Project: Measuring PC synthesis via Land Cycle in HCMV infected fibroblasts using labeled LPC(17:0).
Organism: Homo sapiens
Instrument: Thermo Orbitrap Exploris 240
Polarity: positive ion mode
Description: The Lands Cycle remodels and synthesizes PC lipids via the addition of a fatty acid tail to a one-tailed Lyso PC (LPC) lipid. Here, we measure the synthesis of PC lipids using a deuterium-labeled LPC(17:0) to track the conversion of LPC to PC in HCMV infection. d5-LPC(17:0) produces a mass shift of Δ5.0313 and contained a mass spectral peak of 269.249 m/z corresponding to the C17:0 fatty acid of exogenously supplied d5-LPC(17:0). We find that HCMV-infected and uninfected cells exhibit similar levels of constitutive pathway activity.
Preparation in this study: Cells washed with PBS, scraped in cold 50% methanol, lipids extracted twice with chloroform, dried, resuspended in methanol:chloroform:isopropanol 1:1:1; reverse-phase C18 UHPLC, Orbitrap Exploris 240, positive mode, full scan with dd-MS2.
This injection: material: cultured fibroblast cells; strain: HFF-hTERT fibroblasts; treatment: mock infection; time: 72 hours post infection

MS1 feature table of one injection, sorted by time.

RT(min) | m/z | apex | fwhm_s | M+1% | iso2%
5.08 | 738.4260 | 4.1e5 | 6 | 30 | -
5.08 | 279.2486 | 3.4e5 | 8 | - | -
5.08 | 496.4207 | 3.0e5 | 8 | 32 | -
5.08 | 323.2557 | 1.9e5 | 7 | - | -
5.08 | 500.3944 | 1.5e5 | 19 | 42 | -
5.08 | 724.4106 | 1.3e5 | 4 | - | -
5.08 | 409.3789 | 1.2e5 | 7 | - | -
5.08 | 578.4048 | 1.1e5 | 6 | - | -
5.08 | 818.6198 | 8.9e4 | 4 | - | -
5.08 | 424.3783 | 7.3e4 | 6 | - | -
5.08 | 256.1532 | 7.1e4 | 3 | - | -
5.08 | 422.2173 | 6.5e4 | 42 | - | -
5.08 | 410.3825 | 6.5e4 | 6 | - | -
5.09 | 659.2874 | 1.9e5 | 5 | 31 | -
5.09 | 539.5507 | 9.9e4 | 8 | - | -
5.09 | 465.2823 | 9.3e4 | 8 | - | -
5.09 | 892.5621 | 7.9e4 | 4 | - | -
5.10 | 326.3053 | 3.1e5 | 8 | - | -
5.10 | 688.4544 | 1.1e5 | 6 | - | -
5.10 | 700.2535 | 7.9e4 | 27 | - | -
5.10 | 623.4112 | 7.7e4 | 8 | - | -
5.11 | 530.3217 | 9.2e4 | 8 | - | -
5.13 | 526.2881 | 2.7e5 | 8 | - | -
5.13 | 370.3032 | 2.5e5 | 11 | - | -
5.13 | 622.4080 | 2.2e5 | 10 | - | -
5.13 | 341.3050 | 1.8e5 | 8 | - | -
5.13 | 726.4917 | 1.5e5 | 8 | 38 | -
5.13 | 774.5938 | 1.2e5 | 6 | 49 | -
5.13 | 367.3207 | 9.6e4 | 5 | - | -
5.13 | 649.4269 | 6.5e4 | 11 | - | -
5.13 | 479.3930 | 6.4e4 | 9 | - | -
5.14 | 504.3059 | 6.0e5 | 6 | 34 | -
5.14 | 730.5674 | 1.6e5 | 5 | 53 | -
5.14 | 336.3262 | 1.3e5 | 6 | - | -
5.14 | 327.3088 | 8.7e4 | 4 | - | -
5.14 | 251.0468 | 8.1e4 | 15 | - | -
5.14 | 588.2584 | 6.0e4 | 5 | - | -
5.15 | 546.3529 | 2.5e5 | 9 | 43 | -
5.15 | 268.2635 | 1.8e5 | 10 | - | -
5.15 | 452.3945 | 1.6e5 | 7 | - | -
5.15 | 354.3366 | 1.5e5 | 9 | - | -
5.15 | 508.3396 | 1.5e5 | 9 | - | -
5.15 | 560.3346 | 1.4e5 | 6 | 38 | -
5.15 | 608.5222 | 1.2e5 | 4 | 52 | -
5.15 | 532.4476 | 1.1e5 | 14 | - | -
5.15 | 455.4571 | 8.5e4 | 3 | - | -
5.15 | 433.4080 | 8.4e4 | 6 | - | -
5.15 | 701.4581 | 8.2e4 | 8 | - | -
5.15 | 865.6735 | 7.3e4 | 5 | - | -
5.15 | 341.2687 | 7.1e4 | 9 | - | -
5.15 | 356.3523 | 6.9e4 | 13 | - | -
5.16 | 373.3109 | 2.4e5 | 8 | - | -
5.16 | 498.3998 | 9.4e4 | 5 | - | -
5.16 | 356.2844 | 7.2e4 | 7 | - | -
5.16 | 416.2399 | 7.0e4 | 7 | - | -
5.16 | 582.3165 | 6.9e4 | 5 | - | -
5.16 | 467.2759 | 6.7e4 | 6 | - | -
5.16 | 342.3083 | 6.1e4 | 7 | - | -
5.17 | 535.3967 | 6.3e5 | 14 | 35 | -
5.17 | 678.4707 | 5.7e5 | 20 | 49 | 14
5.17 | 686.5409 | 2.2e5 | 5 | - | -
5.17 | 709.5395 | 1.7e5 | 6 | 38 | -
5.17 | 400.2483 | 1.6e5 | 8 | - | -
5.17 | 333.2908 | 1.2e5 | 6 | - | -
5.17 | 221.2264 | 9.6e4 | 8 | - | -
5.17 | 398.3347 | 8.0e4 | 5 | - | -
5.17 | 396.2768 | 6.2e4 | 7 | - | -
5.17 | 395.2363 | 6.1e4 | 8 | - | -
5.18 | 683.5433 | 9.4e5 | 6 | 40 | 13
5.18 | 531.4448 | 6.3e5 | 13 | - | -
5.18 | 770.6665 | 4.3e5 | 4 | 54 | 19
5.18 | 357.2806 | 3.5e5 | 6 | 21 | -
5.18 | 239.2369 | 3.4e5 | 8 | - | -
5.18 | 686.5723 | 3.2e5 | 3 | 43 | -
5.18 | 702.4706 | 2.3e5 | 9 | 58 | -
5.18 | 378.2663 | 1.6e5 | 8 | - | -
5.18 | 422.2732 | 1.6e5 | 7 | - | -
5.18 | 682.4654 | 1.5e5 | 10 | 47 | -
5.18 | 769.6715 | 1.4e5 | 3 | - | -
5.18 | 421.3093 | 1.3e5 | 6 | - | -
5.18 | 418.3141 | 1.2e5 | 7 | - | -
5.18 | 717.5263 | 1.0e5 | 4 | 52 | -
5.18 | 756.6517 | 1.0e5 | 3 | - | -
5.18 | 728.6205 | 1.0e5 | 4 | - | -
5.18 | 466.2802 | 6.2e4 | 6 | - | -
5.18 | 685.5764 | 6.2e4 | 4 | - | -
5.18 | 542.4261 | 6.0e4 | 9 | - | -
5.19 | 379.2626 | 7.3e5 | 8 | 22 | -
5.19 | 432.4047 | 2.8e5 | 8 | - | -
5.19 | 680.4498 | 2.8e5 | 8 | 44 | -
5.19 | 423.2691 | 2.6e5 | 8 | 24 | -
5.19 | 600.5195 | 2.6e5 | 6 | 31 | -
5.19 | 458.4009 | 2.5e5 | 6 | 33 | -
5.19 | 397.2731 | 2.4e5 | 6 | 29 | -
5.19 | 388.3228 | 2.4e5 | 6 | 20 | -
5.19 | 752.5076 | 2.4e5 | 6 | 43 | -
5.19 | 700.4546 | 1.9e5 | 8 | - | -
5.19 | 369.2400 | 1.9e5 | 8 | 27 | -
5.19 | 691.5289 | 1.6e5 | 4 | 61 | -
5.19 | 416.3540 | 1.5e5 | 7 | 35 | -
5.19 | 437.2186 | 1.4e5 | 6 | - | -
5.19 | 572.4884 | 1.2e5 | 9 | - | -
5.19 | 441.2798 | 1.0e5 | 6 | - | -
5.19 | 274.0943 | 9.0e4 | 9 | - | -
5.19 | 720.4811 | 8.3e4 | 8 | - | -
5.19 | 713.5118 | 8.0e4 | 6 | - | -
5.20 | 332.2876 | 9.1e5 | 8 | - | -
5.20 | 257.2475 | 6.4e5 | 6 | 14 | -
5.20 | 401.2444 | 4.8e5 | 8 | 20 | -
5.20 | 415.2366 | 2.7e5 | 6 | - | -
5.20 | 397.3313 | 2.3e5 | 14 | - | -
5.20 | 467.3518 | 1.5e5 | 5 | 45 | -
5.20 | 634.5380 | 9.8e4 | 4 | - | -
5.20 | 285.2212 | 8.9e4 | 6 | - | -
5.20 | 495.3833 | 7.9e4 | 6 | - | -
5.20 | 687.5449 | 7.8e4 | 5 | - | -
5.20 | 708.5436 | 6.0e4 | 3 | - | -
5.22 | 348.3109 | 2.7e5 | 6 | - | -
5.22 | 421.2535 | 1.5e5 | 6 | - | -
5.22 | 483.2239 | 1.1e5 | 8 | - | -
5.22 | 408.3684 | 1.0e5 | 7 | - | -
5.22 | 240.2402 | 9.8e4 | 6 | - | -
5.22 | 505.2060 | 9.0e4 | 7 | - | -
5.22 | 247.2420 | 8.3e4 | 15 | - | -
5.22 | 502.4092 | 7.1e4 | 10 | - | -
5.22 | 417.2845 | 6.1e4 | 6 | - | -
5.23 | 642.5149 | 2.8e5 | 5 | 34 | -
5.23 | 393.2783 | 9.6e4 | 7 | - | -
5.23 | 537.5351 | 8.5e4 | 5 | - | -
5.23 | 457.4052 | 6.6e4 | 6 | - | -
5.23 | 356.2964 | 6.2e4 | 6 | - | -
5.24 | 273.0909 | 4.2e5 | 8 | - | -
5.24 | 265.2526 | 2.3e5 | 17 | 24 | -
5.24 | 347.3154 | 1.0e5 | 6 | - | -
5.25 | 704.4864 | 6.1e5 | 10 | 39 | -
5.25 | 550.3866 | 4.0e5 | 8 | 32 | -
5.25 | 304.2611 | 2.7e5 | 7 | 28 | -
5.25 | 622.5154 | 7.3e4 | 23 | - | -
5.26 | 598.4888 | 3.6e5 | 4 | 27 | -
5.26 | 364.3421 | 6.8e4 | 7 | - | -
5.26 | 540.4258 | 6.8e4 | 6 | - | -
5.26 | 536.3351 | 6.5e4 | 4 | - | -
5.27 | 438.3941 | 2.0e5 | 11 | 39 | -
5.27 | 343.1693 | 1.6e5 | 9 | - | -
5.27 | 292.2611 | 1.2e5 | 7 | 16 | -
5.27 | 365.2323 | 9.2e4 | 8 | - | -
5.29 | 461.2874 | 1.5e5 | 6 | 32 | -
5.29 | 478.3873 | 1.5e5 | 10 | - | -
5.30 | 554.4626 | 2.6e5 | 5 | 33 | -
5.30 | 374.2903 | 1.8e5 | 6 | 23 | -
5.30 | 703.5386 | 1.4e5 | 11 | 50 | -
5.30 | 479.2978 | 8.4e4 | 7 | - | -
5.30 | 534.3554 | 7.0e4 | 6 | 38 | -
5.31 | 303.2894 | 4.2e5 | 6 | 19 | -
5.31 | 706.4654 | 1.6e5 | 8 | 46 | -
5.31 | 439.3054 | 1.2e5 | 8 | 27 | -
5.31 | 726.4924 | 9.7e4 | 6 | 46 | -
5.31 | 714.4703 | 8.9e4 | 9 | 46 | -
5.31 | 339.2894 | 7.7e4 | 9 | - | -
5.31 | 725.5209 | 6.8e4 | 6 | - | -
5.32 | 696.4813 | 6.8e5 | 6 | - | -
5.32 | 708.4813 | 1.1e5 | 9 | - | -
5.32 | 716.4860 | 6.1e4 | 25 | - | -
5.33 | 664.4550 | 2.9e5 | 14 | 41 | -
5.33 | 281.2451 | 1.2e5 | 6 | - | -
5.33 | 718.4634 | 6.1e4 | 6 | - | -
5.34 | 703.5083 | 7.3e4 | 4 | 77 | -
5.35 | 391.3420 | 4.7e5 | 6 | 27 | -
5.35 | 697.4848 | 2.6e5 | 6 | 30 | -
5.35 | 510.4364 | 1.9e5 | 6 | 29 | -
5.35 | 379.2819 | 1.5e5 | 8 | - | -
5.35 | 408.3685 | 1.3e5 | 7 | - | -
5.35 | 439.3200 | 9.6e4 | 6 | 28 | -
5.35 | 681.4952 | 8.8e4 | 5 | 75 | -
5.35 | 303.2319 | 8.4e4 | 6 | - | -
5.36 | 690.4707 | 2.8e5 | 16 | - | -
5.36 | 283.2631 | 1.9e5 | 17 | 17 | -
5.36 | 602.3900 | 9.5e4 | 5 | - | -
5.36 | 492.4622 | 9.2e4 | 7 | 26 | -
5.36 | 357.3000 | 8.9e4 | 9 | 28 | -
5.36 | 297.2787 | 6.0e4 | 7 | - | -
5.37 | 659.4815 | 9.5e4 | 5 | 81 | -
5.38 | 466.3292 | 2.0e5 | 8 | 23 | -
5.39 | 383.3134 | 1.6e5 | 6 | 27 | -
5.39 | 637.4684 | 1.3e5 | 5 | 43 | -
5.39 | 466.4102 | 1.2e5 | 5 | 32 | -
5.39 | 691.4740 | 1.1e5 | 16 | - | -
5.39 | 488.3117 | 7.2e4 | 8 | 40 | -
5.40 | 356.3272 | 1.0e5 | 5 | 20 | -
5.40 | 378.3093 | 9.0e4 | 6 | - | -
5.40 | 628.1948 | 7.6e4 | 6 | 58 | 47
5.42 | 722.4970 | 5.0e5 | 8 | 41 | -
5.42 | 660.3590 | 1.3e5 | 5 | 31 | -
5.43 | 615.4556 | 1.1e5 | 5 | 72 | -
5.43 | 836.6008 | 7.2e4 | 6 | - | -
5.44 | 367.2820 | 4.7e5 | 6 | 21 | -
5.44 | 467.3519 | 3.4e5 | 6 | 38 | -
5.44 | 327.2894 | 3.0e5 | 6 | 23 | -
5.44 | 355.2843 | 6.9e4 | 6 | - | -
5.45 | 361.3314 | 3.9e5 | 6 | 25 | -
